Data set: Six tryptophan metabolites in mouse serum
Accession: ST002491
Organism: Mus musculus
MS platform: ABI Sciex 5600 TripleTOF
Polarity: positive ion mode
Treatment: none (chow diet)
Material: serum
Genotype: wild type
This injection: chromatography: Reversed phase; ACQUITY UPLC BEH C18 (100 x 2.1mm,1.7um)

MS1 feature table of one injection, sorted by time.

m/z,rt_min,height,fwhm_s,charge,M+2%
255.1565,8.89,9.2e2,10,-,-
355.1723,8.89,8.5e2,8,-,-
215.1272,8.89,3.0e2,10,-,-
89.9394,8.89,1.9e2,31,-,-
325.1628,8.94,8.0e2,8,-,-
383.2144,9.07,2.2e2,10,-,-
55.0092,9.07,1.2e2,16,-,-
283.1142,9.11,1.5e3,5,-,-
581.3502,9.11,7.5e2,23,-,-
419.2605,9.11,4.1e2,21,-,-
139.1106,9.11,4.1e2,10,-,-
654.2728,9.11,2.8e2,26,-,-
300.2178,9.11,2.2e2,10,-,-
281.1353,9.15,2.8e3,13,1,-
464.2707,9.15,7.7e2,13,-,-
241.1427,9.15,6.4e2,16,-,-
287.6109,9.15,4.9e2,31,-,-
267.6006,9.15,2.3e2,26,-,-
259.6159,9.15,1.8e2,10,-,-
625.3756,9.20,7.9e2,16,1,-
277.1411,9.20,6.5e2,16,-,-
259.1539,9.20,5.6e2,13,-,-
373.1842,9.20,4.5e2,13,-,-
237.1470,9.20,2.4e2,23,-,-
265.1412,9.20,2.3e2,16,-,-
387.2006,9.24,9.8e2,10,-,-
281.1724,9.24,5.7e2,18,-,-
777.8742,9.24,5.0e2,10,-,-
874.9796,9.24,4.9e2,8,-,-
939.5175,9.24,4.2e2,10,-,-
428.1950,9.24,3.8e2,16,-,-
613.2433,9.24,3.2e2,23,-,-
637.1921,9.24,2.1e2,23,-,-
991.8575,9.24,1.7e2,18,-,-
327.1408,9.28,1.9e3,13,-,-
854.0942,9.28,1.8e3,10,-,-
853.9674,9.28,1.7e3,10,-,-
854.2171,9.28,1.4e3,10,-,-
853.8403,9.28,1.3e3,10,2,-
976.1047,9.28,1.2e3,10,-,-
